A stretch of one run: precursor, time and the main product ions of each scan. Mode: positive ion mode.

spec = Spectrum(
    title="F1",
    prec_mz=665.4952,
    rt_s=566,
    mz_values=[665.493, 663.457, 109.103, 325.192, 143.106, 663.509, 148.126, 132.109, 165.184, 409.253, 107.076, 313.245, 458.319, 202.161, 211.091, 337.282, 592.292, 627.451, 277.219, 321.174, 269.202, 429.287, 517.324, 597.449, 111.080, 421.337, 662.505, 444.352],
    intensity_values=[100, 27, 10, 10, 10, 9, 9, 9, 9, 9, 8, 8, 8, 8, 8, 8, 7, 7, 7, 7, 7, 7, 7, 7, 6, 6, 6, 6]
)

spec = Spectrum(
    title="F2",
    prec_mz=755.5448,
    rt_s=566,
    mz_values=[184.075, 361.265, 560.504, 753.558, 755.548, 175.131, 722.554, 389.248, 753.478, 243.218, 576.499, 117.089, 262.201, 509.377, 441.328, 585.407, 360.244, 578.523, 349.252, 157.125, 118.101, 117.072, 273.192, 233.171, 337.097, 186.127, 752.548, 259.202],
    intensity_values=[100, 36, 30, 30, 30, 28, 27, 26, 26, 20, 17, 17, 16, 15, 14, 14, 13, 13, 13, 13, 13, 12, 12, 11, 11, 11, 11, 11]
)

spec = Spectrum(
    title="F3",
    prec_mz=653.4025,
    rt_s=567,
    mz_values=[311.292, 337.103, 585.412, 651.472, 338.105, 312.296, 586.413, 650.445, 151.110, 95.088, 173.075, 185.128, 477.355, 507.383, 190.019, 600.370, 161.139, 219.160, 243.159, 395.199, 265.012, 89.056, 607.386, 337.158, 450.249, 194.126, 323.185, 220.025],
    intensity_values=[100, 96, 56, 22, 21, 18, 14, 12, 8, 8, 8, 7, 7, 7, 7, 6, 6, 6, 6, 6, 6, 5, 5, 5, 5, 5, 5, 5]
)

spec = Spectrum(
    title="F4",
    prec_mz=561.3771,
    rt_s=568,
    mz_values=[561.376, 108.093, 195.137, 259.164, 131.086, 233.090, 518.312, 147.121, 93.067, 333.201, 121.103, 133.102, 494.347, 507.348, 493.335, 541.413, 378.373, 309.269, 248.092, 249.112, 191.106, 475.334, 559.377, 307.137, 397.195, 261.168, 373.191, 552.451],
    intensity_values=[100, 8, 8, 7, 7, 7, 7, 7, 6, 6, 6, 5, 5, 5, 5, 5, 5, 5, 5, 5, 4, 4, 4, 4, 4, 4, 4, 4]
)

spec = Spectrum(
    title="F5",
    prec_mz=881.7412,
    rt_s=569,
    mz_values=[441.373, 442.371, 305.976, 297.219, 423.323, 879.708, 879.559, 226.946, 383.274, 443.378, 566.343, 89.057, 235.169, 319.308, 751.300, 879.062, 249.132, 385.268, 706.534, 396.213, 325.276, 337.095, 410.290, 393.298, 287.236, 447.314, 481.353, 320.300],
    intensity_values=[100, 50, 13, 9, 8, 8, 7, 7, 7, 7, 6, 6, 6, 6, 6, 6, 6, 6, 6, 6, 6, 6, 6, 6, 6, 6, 5, 5]
)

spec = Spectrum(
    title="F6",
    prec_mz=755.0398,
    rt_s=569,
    mz_values=[233.173, 175.133, 117.091, 184.074, 505.332, 291.217, 99.081, 361.271, 563.389, 215.145, 186.123, 755.033, 115.076, 560.503, 244.167, 621.422, 737.496, 753.488, 389.247, 447.294, 752.555, 118.093, 465.337, 302.204, 506.335, 722.564, 331.236, 159.136],
    intensity_values=[100, 88, 73, 57, 47, 46, 33, 32, 28, 27, 26, 25, 24, 23, 22, 22, 21, 21, 20, 19, 19, 17, 16, 15, 15, 15, 14, 14]
)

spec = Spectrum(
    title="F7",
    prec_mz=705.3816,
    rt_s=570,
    mz_values=[705.378, 184.073, 365.141, 649.324, 339.286, 476.239, 361.159, 703.530, 185.076, 340.293, 447.191, 702.462, 703.455, 605.333, 593.264, 588.414, 133.085, 135.117, 701.472, 177.018, 540.472, 279.272, 364.256, 363.159, 377.115, 549.494, 321.240, 366.154],
    intensity_values=[100, 89, 18, 18, 17, 14, 12, 12, 8, 8, 7, 7, 5, 5, 5, 4, 4, 4, 4, 4, 4, 3, 3, 3, 3, 3, 3, 3]
)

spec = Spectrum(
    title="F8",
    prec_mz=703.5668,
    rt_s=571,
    mz_values=[184.073, 339.290, 185.076, 340.290, 365.134, 701.512, 321.065, 377.129, 649.315, 701.430, 133.085, 277.066, 476.222, 701.352, 541.477, 585.402, 420.184, 367.062, 124.123, 223.027, 305.075, 379.138, 266.284, 291.200, 651.314, 369.083, 401.236, 366.121],
    intensity_values=[100, 27, 8, 8, 8, 8, 7, 7, 6, 5, 5, 4, 4, 4, 3, 3, 3, 3, 3, 3, 3, 3, 3, 3, 3, 3, 3, 3]
)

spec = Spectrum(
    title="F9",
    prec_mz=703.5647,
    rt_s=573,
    mz_values=[184.072, 339.288, 295.003, 701.442, 365.133, 701.486, 296.016, 124.999, 227.123, 313.019, 703.556, 340.293, 267.086, 267.023, 185.070, 338.276, 276.994, 367.064, 337.273, 555.288, 564.521, 110.102, 185.129, 239.015, 151.092, 78.102, 192.105, 95.086],
    intensity_values=[100, 33, 24, 18, 12, 9, 7, 6, 6, 6, 6, 6, 5, 4, 4, 4, 4, 4, 4, 4, 4, 4, 3, 3, 3, 3, 3, 3]
)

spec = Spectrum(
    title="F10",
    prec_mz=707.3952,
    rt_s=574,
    mz_values=[707.394, 365.138, 184.072, 651.334, 295.007, 652.323, 366.138, 337.101, 577.265, 705.379, 595.270, 705.450, 521.203, 674.459, 201.093, 268.015, 476.237, 222.011, 385.223, 217.082, 165.124, 297.182, 221.135, 703.499, 155.026, 279.172, 367.150, 209.118],
    intensity_values=[100, 19, 16, 10, 6, 5, 4, 4, 3, 3, 3, 2, 2, 2, 2, 2, 2, 2, 2, 2, 2, 2, 1, 1, 1, 1, 1, 1]
)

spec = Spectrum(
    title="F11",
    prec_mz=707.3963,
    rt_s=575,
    mz_values=[707.397, 651.338, 184.071, 365.135, 705.383, 652.331, 366.133, 296.013, 577.256, 705.466, 595.270, 287.033, 389.096, 315.025, 539.284, 337.096, 505.283, 333.030, 295.011, 534.279, 313.019, 653.326, 703.472, 224.021, 185.077, 579.263, 704.524, 157.128],
    intensity_values=[100, 13, 10, 9, 5, 4, 4, 3, 3, 3, 2, 2, 2, 2, 2, 2, 2, 2, 2, 2, 2, 2, 1, 1, 1, 1, 1, 1]
)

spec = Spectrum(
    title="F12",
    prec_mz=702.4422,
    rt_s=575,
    mz_values=[295.007, 313.016, 249.001, 184.072, 223.023, 369.081, 296.008, 267.013, 314.027, 425.143, 367.064, 323.070, 221.007, 339.290, 333.038, 113.058, 239.018, 163.072, 315.020, 251.027, 234.987, 224.027, 89.061, 177.015, 269.025, 370.083, 700.487, 125.000],
    intensity_values=[100, 79, 29, 29, 25, 21, 11, 10, 10, 9, 7, 7, 7, 6, 6, 6, 6, 5, 5, 5, 5, 5, 5, 4, 4, 4, 4, 4]
)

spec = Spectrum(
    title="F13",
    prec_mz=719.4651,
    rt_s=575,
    mz_values=[719.467, 717.458, 367.142, 283.009, 184.071, 395.135, 264.996, 337.102, 531.369, 237.004, 323.147, 423.198, 311.002, 311.073, 321.063, 292.988, 497.272, 509.377, 255.014, 293.064, 189.110, 621.326, 349.132, 525.270, 716.434, 578.543, 193.013, 227.126],
    intensity_values=[100, 23, 20, 19, 19, 19, 18, 17, 17, 15, 13, 13, 12, 11, 11, 10, 10, 10, 10, 9, 8, 8, 7, 7, 7, 7, 7, 7]
)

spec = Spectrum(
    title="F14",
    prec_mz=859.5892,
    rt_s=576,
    mz_values=[857.573, 859.586, 449.319, 856.573, 855.550, 561.327, 158.136, 857.970, 337.114, 447.318, 184.070, 440.351, 686.313, 263.173, 463.182, 654.470, 128.120, 186.025, 857.692, 308.289, 545.351, 857.327, 188.093, 351.221, 209.148, 248.179, 263.247, 379.294],
    intensity_values=[100, 81, 32, 29, 19, 13, 12, 12, 11, 11, 11, 10, 10, 10, 10, 10, 9, 9, 9, 9, 9, 9, 9, 9, 9, 9, 9, 9]
)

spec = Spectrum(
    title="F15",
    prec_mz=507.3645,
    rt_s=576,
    mz_values=[507.361, 450.327, 195.121, 505.372, 179.141, 99.047, 505.334, 123.116, 221.153, 187.144, 272.148, 175.145, 147.115, 195.097, 491.402, 133.103, 222.143, 313.375, 395.239, 179.026, 201.152, 447.310, 203.184, 206.197, 223.122, 251.122, 230.145, 155.102],
    intensity_values=[100, 11, 9, 9, 8, 8, 7, 7, 7, 7, 7, 7, 6, 6, 6, 6, 6, 6, 6, 6, 6, 6, 5, 5, 5, 5, 5, 5]
)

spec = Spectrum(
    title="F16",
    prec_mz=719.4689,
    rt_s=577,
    mz_values=[719.469, 531.365, 184.073, 265.000, 423.198, 237.001, 367.136, 211.094, 577.520, 667.328, 717.451, 437.213, 337.101, 311.077, 497.272, 339.140, 283.009, 311.001, 227.126, 525.263, 329.021, 717.573, 127.006, 83.086, 135.114, 532.370, 465.362, 339.069],
    intensity_values=[100, 25, 19, 16, 15, 12, 12, 12, 11, 10, 10, 9, 8, 8, 8, 7, 7, 7, 7, 7, 7, 6, 6, 6, 6, 6, 5, 5]
)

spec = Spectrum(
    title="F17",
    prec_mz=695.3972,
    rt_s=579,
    mz_values=[695.399, 593.328, 693.448, 621.321, 693.381, 189.111, 125.097, 505.348, 419.209, 508.374, 399.230, 491.367, 230.041, 227.129, 93.074, 397.212, 415.330, 263.127, 565.259, 509.391, 521.273, 345.132, 639.339, 519.250, 408.762, 151.010, 594.342, 463.187],
    intensity_values=[100, 29, 18, 13, 13, 11, 9, 9, 8, 6, 6, 6, 6, 6, 5, 5, 5, 5, 5, 5, 5, 5, 5, 5, 4, 4, 4, 4]
)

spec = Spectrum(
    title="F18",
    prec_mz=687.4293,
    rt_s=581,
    mz_values=[297.021, 315.032, 295.007, 251.020, 225.038, 298.023, 685.499, 687.434, 269.032, 316.033, 189.109, 211.029, 301.014, 207.026, 177.016, 229.030, 227.136, 685.441, 223.024, 255.008, 179.033, 221.079, 252.271, 684.490, 183.029, 250.005, 285.018, 279.014],
    intensity_values=[100, 79, 17, 17, 16, 15, 14, 14, 12, 11, 11, 11, 10, 10, 10, 10, 9, 8, 8, 7, 6, 6, 6, 5, 5, 5, 5, 5]
)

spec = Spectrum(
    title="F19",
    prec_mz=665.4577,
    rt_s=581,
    mz_values=[665.454, 599.423, 663.419, 409.220, 183.099, 477.372, 365.135, 600.428, 366.142, 325.201, 317.221, 505.350, 127.146, 455.359, 478.378, 189.110, 263.234, 215.175, 351.218, 313.255, 329.167, 594.421, 255.050, 133.083, 214.247, 439.392, 211.089, 522.490],
    intensity_values=[100, 36, 35, 16, 16, 11, 11, 9, 9, 7, 6, 6, 6, 6, 6, 6, 6, 6, 6, 5, 5, 5, 5, 5, 5, 5, 5, 5]
)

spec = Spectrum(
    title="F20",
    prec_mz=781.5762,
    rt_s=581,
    mz_values=[184.074, 233.172, 781.565, 186.124, 779.458, 465.364, 337.103, 291.212, 175.132, 779.528, 302.707, 244.170, 621.424, 349.254, 117.094, 313.195, 564.383, 466.369, 447.285, 338.109, 710.420, 561.352, 483.380, 265.189, 407.298, 563.368, 661.462, 466.402],
    intensity_values=[100, 51, 51, 46, 40, 40, 38, 32, 32, 23, 20, 20, 19, 18, 17, 17, 16, 15, 14, 14, 13, 13, 13, 12, 12, 12, 12, 12]
)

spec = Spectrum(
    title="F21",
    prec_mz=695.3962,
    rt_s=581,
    mz_values=[695.396, 399.237, 227.127, 400.235, 693.488, 662.466, 507.375, 593.331, 491.374, 189.110, 522.269, 381.231, 693.448, 693.546, 492.371, 109.101, 489.356, 661.449, 692.477, 565.268, 521.270, 283.170, 621.314, 227.198, 532.363, 540.301, 228.132, 273.209],
    intensity_values=[100, 24, 18, 11, 10, 10, 10, 9, 9, 9, 8, 8, 8, 8, 7, 7, 7, 7, 6, 6, 6, 5, 5, 5, 5, 5, 5, 5]
)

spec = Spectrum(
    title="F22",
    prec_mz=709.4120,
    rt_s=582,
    mz_values=[709.412, 707.396, 653.350, 651.334, 579.273, 365.138, 337.105, 654.352, 577.260, 652.335, 315.035, 297.022, 316.039, 607.347, 597.287, 580.279, 299.026, 298.025, 338.105, 707.506, 523.217, 225.044, 505.263, 521.193, 595.274, 366.141, 635.345],
    intensity_values=[100, 31, 8, 4, 4, 3, 3, 3, 3, 3, 2, 2, 1, 1, 1, 1, 1, 1, 1, 1, 1, 1, 1, 1, 1, 1, 1]
)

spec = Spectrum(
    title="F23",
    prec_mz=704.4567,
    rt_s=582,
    mz_values=[315.034, 297.023, 371.096, 295.007, 225.038, 184.073, 298.027, 316.038, 313.016, 427.161, 701.454, 249.003, 223.022, 267.015, 651.330, 333.042, 369.082, 702.454, 365.134, 251.019, 483.223, 337.101, 269.027, 577.260, 353.084, 323.077, 372.101, 428.159],
    intensity_values=[100, 99, 25, 18, 17, 17, 15, 15, 14, 14, 9, 9, 9, 8, 8, 8, 7, 6, 6, 6, 6, 6, 5, 5, 5, 4, 4, 4]
)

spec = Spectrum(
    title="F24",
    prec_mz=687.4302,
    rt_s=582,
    mz_values=[297.023, 315.033, 225.039, 298.028, 371.095, 301.017, 245.136, 687.427, 295.006, 339.290, 685.491, 249.000, 267.014, 179.033, 251.016, 227.129, 509.379, 353.085, 427.161, 189.108, 283.012, 223.021, 317.034, 387.242, 249.113, 313.012, 316.039, 333.043],
    intensity_values=[100, 94, 29, 27, 15, 14, 13, 11, 11, 9, 9, 9, 9, 8, 8, 7, 7, 7, 7, 6, 6, 6, 6, 6, 6, 6, 6, 6]
)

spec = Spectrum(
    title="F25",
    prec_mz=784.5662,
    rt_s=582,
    mz_values=[184.072, 393.297, 233.174, 186.120, 117.091, 175.134, 413.267, 505.327, 389.258, 414.267, 291.212, 782.569, 679.474, 781.560, 447.290, 394.295, 563.377, 737.514, 782.079, 407.300, 157.123, 781.506, 235.164, 273.199, 215.145, 115.077, 176.137, 360.260],
    intensity_values=[100, 91, 63, 43, 42, 32, 30, 27, 25, 24, 21, 21, 20, 19, 17, 17, 17, 14, 14, 13, 13, 12, 12, 12, 11, 11, 11, 10]
)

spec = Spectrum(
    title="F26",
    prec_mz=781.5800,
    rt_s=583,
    mz_values=[393.296, 413.263, 184.071, 779.456, 175.135, 117.089, 349.262, 337.105, 233.174, 407.301, 621.416, 394.300, 291.213, 563.378, 414.266, 244.166, 215.150, 447.295, 465.372, 541.390, 331.221, 186.123, 157.120, 779.568, 500.387, 273.199, 176.135, 558.427],
    intensity_values=[100, 78, 58, 43, 35, 31, 26, 25, 21, 21, 18, 18, 17, 16, 16, 16, 15, 15, 15, 15, 14, 14, 13, 13, 13, 12, 11, 10]
)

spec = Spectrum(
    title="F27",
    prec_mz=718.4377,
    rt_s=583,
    mz_values=[423.202, 323.147, 239.090, 367.138, 184.073, 295.153, 397.220, 311.074, 525.270, 311.000, 497.274, 424.200, 283.009, 498.284, 349.126, 339.071, 267.087, 324.151, 309.022, 395.133, 293.065, 715.532, 237.002, 368.136, 667.329, 423.129, 264.991, 255.012],
    intensity_values=[100, 36, 29, 28, 24, 21, 21, 19, 18, 18, 17, 16, 13, 13, 12, 10, 9, 9, 8, 8, 8, 8, 7, 7, 6, 6, 6, 5]
)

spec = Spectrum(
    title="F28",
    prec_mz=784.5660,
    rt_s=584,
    mz_values=[393.296, 413.266, 394.296, 414.270, 784.571, 175.131, 233.174, 184.072, 447.294, 117.091, 186.123, 159.137, 215.144, 407.299, 505.330, 389.249, 291.215, 782.573, 244.165, 349.258, 563.380, 395.302, 621.410, 679.473, 331.218, 782.512, 737.497, 157.120],
    intensity_values=[100, 44, 23, 15, 13, 12, 11, 10, 8, 7, 6, 6, 5, 5, 5, 4, 4, 4, 4, 4, 3, 3, 3, 3, 3, 3, 3, 3]
)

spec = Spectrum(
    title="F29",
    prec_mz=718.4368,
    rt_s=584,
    mz_values=[423.199, 311.004, 325.195, 184.072, 715.483, 267.086, 497.279, 393.296, 237.002, 323.146, 424.198, 255.012, 397.218, 239.090, 295.155, 395.129, 525.275, 239.018, 667.328, 367.142, 329.016, 283.008, 311.076, 339.070, 227.127, 324.160, 246.988, 395.193],
    intensity_values=[100, 55, 46, 44, 37, 37, 37, 34, 32, 31, 30, 26, 26, 25, 24, 22, 22, 20, 19, 19, 18, 16, 16, 15, 14, 14, 13, 13]
)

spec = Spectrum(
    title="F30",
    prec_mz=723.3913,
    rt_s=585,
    mz_values=[723.392, 337.101, 721.414, 361.268, 721.525, 667.326, 184.074, 413.269, 719.539, 414.270, 667.367, 621.322, 720.570, 668.343, 521.275, 667.537, 211.022, 121.062, 133.081, 593.327, 355.230, 368.252, 599.422, 237.011, 301.239, 227.165, 97.065, 149.062],
    intensity_values=[100, 36, 19, 10, 8, 8, 7, 7, 7, 7, 7, 6, 6, 6, 5, 5, 5, 4, 4, 4, 4, 4, 4, 3, 3, 3, 3, 3]
)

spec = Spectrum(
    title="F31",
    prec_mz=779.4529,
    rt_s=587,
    mz_values=[779.450, 115.075, 233.174, 175.132, 117.092, 425.305, 157.122, 505.335, 173.115, 349.257, 367.263, 407.303, 291.218, 447.307, 616.458, 215.168, 389.255, 621.422, 483.351, 368.269, 466.367, 231.153, 118.093, 541.393, 387.231, 777.439, 465.332, 408.303],
    intensity_values=[100, 40, 40, 27, 24, 23, 21, 20, 16, 16, 14, 13, 13, 12, 11, 11, 11, 11, 10, 10, 9, 8, 8, 7, 7, 7, 7, 7]
)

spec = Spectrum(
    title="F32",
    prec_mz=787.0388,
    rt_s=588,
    mz_values=[787.039, 184.073, 447.292, 784.568, 233.175, 175.129, 186.123, 291.215, 505.327, 117.090, 563.374, 273.186, 157.121, 389.252, 331.214, 679.460, 784.072, 215.140, 302.205, 621.420, 785.070, 99.081, 737.501, 244.165, 255.158, 157.103, 115.073, 624.569],
    intensity_values=[100, 55, 37, 36, 33, 30, 28, 25, 24, 24, 23, 23, 22, 22, 22, 21, 19, 17, 17, 13, 13, 13, 13, 12, 11, 11, 11, 9]
)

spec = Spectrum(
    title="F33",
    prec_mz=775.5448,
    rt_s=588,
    mz_values=[423.126, 175.135, 609.316, 773.546, 184.074, 553.267, 479.195, 389.241, 772.570, 365.137, 215.147, 157.125, 337.109, 535.249, 117.092, 405.117, 773.450, 621.424, 508.269, 262.199, 431.321, 331.209, 720.519, 447.286, 619.405, 388.288, 291.212, 379.178],
    intensity_values=[100, 97, 93, 86, 75, 67, 66, 63, 62, 62, 57, 55, 50, 47, 45, 45, 43, 40, 40, 39, 39, 37, 36, 35, 33, 33, 32, 31]
)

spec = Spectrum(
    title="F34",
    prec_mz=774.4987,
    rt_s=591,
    mz_values=[184.075, 349.050, 365.143, 367.064, 505.337, 405.115, 423.124, 771.534, 774.492, 157.124, 115.075, 563.380, 227.129, 337.100, 479.197, 406.123, 233.173, 291.230, 175.141, 772.525, 350.047, 273.181, 535.252, 247.170, 772.561, 339.102, 447.292, 283.156],
    intensity_values=[100, 38, 20, 20, 18, 15, 15, 15, 15, 14, 14, 13, 13, 12, 12, 11, 11, 10, 10, 9, 9, 9, 9, 9, 8, 8, 8, 8]
)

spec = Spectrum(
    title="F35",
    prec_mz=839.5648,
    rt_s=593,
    mz_values=[839.563, 837.569, 115.077, 836.601, 293.213, 837.468, 467.316, 735.383, 836.549, 315.288, 123.118, 236.127, 285.231, 164.117, 176.097, 153.090, 497.365, 321.239, 365.137, 439.305, 553.262, 173.120, 149.123, 448.055, 268.122, 517.311, 507.413, 409.266],
    intensity_values=[100, 37, 15, 13, 13, 12, 10, 9, 8, 8, 8, 8, 8, 8, 8, 8, 8, 8, 8, 7, 7, 7, 7, 7, 7, 7, 7, 7]
)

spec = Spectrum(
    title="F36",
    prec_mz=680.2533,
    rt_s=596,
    mz_values=[365.135, 337.105, 366.136, 367.139, 678.461, 338.106, 677.464, 485.356, 677.391, 217.077, 381.229, 319.258, 243.104, 273.186, 229.200, 537.476, 187.153, 626.501, 89.065, 513.331, 121.099, 305.059, 133.084, 155.148, 385.215, 368.146, 135.074, 389.260],
    intensity_values=[100, 32, 20, 8, 7, 7, 7, 3, 3, 3, 3, 3, 3, 3, 2, 2, 2, 2, 2, 2, 2, 2, 2, 2, 2, 2, 2, 2]
)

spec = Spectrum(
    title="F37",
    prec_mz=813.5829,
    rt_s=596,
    mz_values=[813.587, 175.131, 233.176, 157.119, 117.091, 186.121, 115.075, 291.214, 595.272, 505.340, 539.207, 811.613, 407.298, 621.414, 176.136, 563.373, 679.459, 427.154, 215.144, 349.256, 613.354, 273.189, 118.091, 811.557, 328.747, 447.290, 810.593, 561.357],
    intensity_values=[100, 82, 76, 66, 64, 60, 56, 56, 53, 50, 47, 43, 41, 40, 38, 36, 34, 33, 33, 33, 33, 32, 32, 30, 29, 29, 29, 27]
)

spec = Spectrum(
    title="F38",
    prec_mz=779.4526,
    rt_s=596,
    mz_values=[779.451, 337.099, 117.090, 184.072, 777.559, 465.373, 133.085, 677.394, 563.378, 777.487, 621.414, 189.165, 175.132, 279.229, 81.046, 378.122, 291.230, 338.104, 366.136, 227.101, 775.584, 447.297, 617.486, 145.109, 204.153, 307.258, 365.145, 427.364],
    intensity_values=[100, 10, 8, 8, 6, 6, 5, 5, 5, 4, 4, 4, 4, 3, 3, 3, 3, 3, 3, 3, 3, 3, 3, 3, 3, 3, 3, 3]
)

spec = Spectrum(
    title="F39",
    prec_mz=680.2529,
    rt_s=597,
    mz_values=[365.135, 337.104, 366.137, 677.458, 678.464, 338.107, 189.112, 117.091, 367.140, 399.238, 95.051, 365.048, 201.160, 327.238, 339.142, 133.085, 677.545, 223.089, 271.270, 170.107, 149.049, 171.136, 270.180],
    intensity_values=[100, 27, 17, 7, 7, 6, 5, 4, 4, 3, 3, 2, 2, 2, 2, 2, 2, 2, 2, 2, 2, 2, 2]
)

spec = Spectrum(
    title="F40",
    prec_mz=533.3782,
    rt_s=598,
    mz_values=[533.383, 531.394, 531.345, 147.042, 123.115, 303.184, 175.113, 260.235, 343.216, 123.086, 330.220, 209.109, 337.264, 211.168, 159.053, 380.181, 262.149, 146.975, 376.292, 148.044, 269.207, 109.029, 198.111, 447.346, 251.129, 144.062, 491.380, 223.133],
    intensity_values=[100, 10, 8, 6, 5, 5, 4, 4, 4, 4, 3, 3, 3, 3, 3, 3, 3, 3, 3, 3, 3, 3, 3, 3, 3, 3, 3, 3]
)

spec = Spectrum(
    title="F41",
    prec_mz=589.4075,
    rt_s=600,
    mz_values=[589.404, 587.392, 341.301, 333.163, 195.137, 307.187, 337.107, 587.482, 521.373, 249.113, 161.125, 121.102, 246.160, 93.070, 213.144, 195.097, 366.138, 193.122, 284.248, 398.381, 262.114, 295.234, 151.070, 107.090, 151.151, 111.116, 228.118, 234.118],
    intensity_values=[100, 20, 17, 16, 15, 14, 14, 12, 11, 10, 10, 10, 10, 10, 9, 9, 9, 8, 8, 8, 8, 8, 8, 8, 8, 7, 7, 7]
)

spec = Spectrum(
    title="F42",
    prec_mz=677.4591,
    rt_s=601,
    mz_values=[365.136, 677.461, 337.102, 366.134, 675.444, 489.351, 421.225, 211.095, 173.120, 383.228, 505.347, 367.150, 134.091, 299.214, 150.066, 338.099, 399.316, 327.195, 337.275, 467.379, 249.152, 311.250, 379.253, 173.090, 644.363, 158.983, 133.102, 573.287],
    intensity_values=[100, 80, 44, 13, 12, 9, 5, 5, 4, 4, 4, 4, 3, 3, 3, 3, 3, 3, 3, 3, 3, 3, 3, 3, 3, 3, 2, 2]
)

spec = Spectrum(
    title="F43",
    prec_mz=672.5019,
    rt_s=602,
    mz_values=[227.127, 399.238, 672.495, 189.114, 637.471, 381.220, 173.113, 601.425, 483.370, 484.372, 468.373, 135.079, 669.518, 239.237, 125.097, 669.466, 151.106, 193.086, 335.231, 400.242, 229.125, 391.244, 236.230, 148.117, 401.244, 417.264, 501.371, 503.367],
    intensity_values=[100, 69, 58, 50, 47, 41, 39, 37, 33, 26, 25, 22, 20, 19, 17, 17, 16, 16, 16, 15, 15, 15, 14, 14, 14, 14, 14, 14]
)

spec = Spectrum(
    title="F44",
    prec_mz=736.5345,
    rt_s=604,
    mz_values=[736.536, 733.504, 734.468, 133.083, 184.075, 447.252, 177.124, 281.238, 121.097, 305.193, 124.997, 345.164, 423.369, 211.133, 149.094, 153.049, 282.274, 151.108, 161.133, 227.131, 636.406, 136.122, 407.369, 734.418, 233.197, 291.128, 90.977, 139.073],
    intensity_values=[100, 9, 8, 7, 7, 6, 6, 5, 5, 5, 5, 5, 5, 5, 4, 4, 4, 4, 4, 4, 4, 4, 4, 4, 4, 4, 4, 4]
)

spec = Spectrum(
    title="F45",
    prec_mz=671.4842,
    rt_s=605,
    mz_values=[671.484, 335.215, 669.529, 391.246, 417.226, 279.198, 309.286, 227.127, 277.149, 399.234, 637.468, 465.358, 133.086, 668.493, 539.331, 137.095, 333.170, 367.363, 517.446, 483.385, 229.141, 317.182, 571.411, 156.111, 373.225, 213.116, 326.202, 371.222],
    intensity_values=[100, 13, 10, 10, 6, 6, 6, 6, 5, 5, 5, 5, 5, 4, 4, 4, 4, 4, 4, 4, 4, 4, 4, 4, 4, 4, 4, 4]
)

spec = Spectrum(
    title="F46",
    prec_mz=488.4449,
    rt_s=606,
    mz_values=[233.149, 106.077, 107.113, 173.129, 107.087, 217.117, 234.146, 485.480, 137.094, 233.104, 329.238, 416.322, 133.103, 486.453, 174.084, 231.132, 234.119, 177.163],
    intensity_values=[100, 25, 23, 21, 20, 20, 20, 19, 17, 17, 17, 15, 15, 15, 15, 15, 15, 14]
)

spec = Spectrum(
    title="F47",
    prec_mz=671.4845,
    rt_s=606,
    mz_values=[671.487, 335.220, 669.468, 338.274, 407.371, 189.115, 467.378, 336.226, 161.137, 532.354, 465.351, 229.153, 483.405, 123.075, 133.080, 141.167, 261.109, 90.993, 143.068, 323.293, 155.103, 207.092, 601.453, 147.086, 392.270, 125.000, 135.074, 158.967],
    intensity_values=[100, 27, 24, 14, 11, 10, 9, 8, 8, 7, 7, 7, 7, 7, 7, 7, 7, 7, 7, 7, 7, 6, 6, 6, 6, 6, 6, 6]
)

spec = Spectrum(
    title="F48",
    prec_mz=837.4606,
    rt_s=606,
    mz_values=[837.459, 835.479, 117.092, 491.368, 835.570, 795.548, 781.395, 833.655, 261.213, 833.573, 505.326, 782.423, 489.355, 482.208, 835.646, 277.228, 175.135, 639.334, 834.707, 834.521, 163.083, 411.323, 465.366, 226.952, 538.266, 235.158, 550.448, 834.585],
    intensity_values=[100, 18, 6, 6, 4, 4, 3, 3, 3, 3, 3, 3, 3, 3, 3, 3, 2, 2, 2, 2, 2, 2, 2, 2, 2, 2, 2, 2]
)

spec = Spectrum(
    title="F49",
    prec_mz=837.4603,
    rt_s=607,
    mz_values=[837.462, 835.484, 835.614, 277.215, 782.402, 429.373, 311.292, 157.126, 781.421, 383.238, 447.290, 834.637, 833.482, 509.405, 781.373, 833.566, 505.348, 280.088, 519.406, 491.378, 99.081, 260.123, 337.233, 438.217, 639.331, 751.475, 93.064, 537.299],
    intensity_values=[100, 31, 5, 5, 5, 4, 4, 4, 4, 3, 3, 3, 3, 3, 3, 3, 3, 2, 2, 2, 2, 2, 2, 2, 2, 2, 2, 2]
)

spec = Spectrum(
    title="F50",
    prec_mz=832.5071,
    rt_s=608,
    mz_values=[537.269, 639.335, 407.134, 538.274, 351.071, 830.624, 640.347, 830.656, 435.196, 309.246, 481.204, 549.435, 397.076, 453.136, 367.027, 335.144, 409.222, 509.261, 415.083, 829.593, 323.000, 829.675, 463.218, 489.394, 828.612, 491.716, 337.096, 323.079],
    intensity_values=[100, 62, 41, 35, 33, 25, 24, 23, 20, 19, 19, 19, 19, 19, 18, 17, 17, 17, 16, 15, 15, 15, 14, 14, 14, 13, 13, 13]
)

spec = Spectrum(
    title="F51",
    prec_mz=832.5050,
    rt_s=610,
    mz_values=[537.270, 639.331, 538.273, 481.200, 640.344, 435.204, 367.024, 351.066, 407.135, 295.008, 509.270, 335.147, 379.135, 829.626, 279.086, 489.349, 167.107, 781.406, 277.209, 829.601, 309.276, 482.209, 451.156, 549.428, 550.442, 453.204, 830.582, 409.226],
    intensity_values=[100, 60, 31, 27, 18, 18, 17, 16, 15, 14, 14, 13, 12, 11, 10, 10, 9, 9, 9, 9, 9, 9, 9, 9, 9, 9, 9, 9]
)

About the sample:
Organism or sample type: Homo sapiens
MS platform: maXis
Study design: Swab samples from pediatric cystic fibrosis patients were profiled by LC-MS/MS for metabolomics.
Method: maXis LC-MS/MS
Clinical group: pediatric cystic fibrosis
Study: Pediatric CF samples
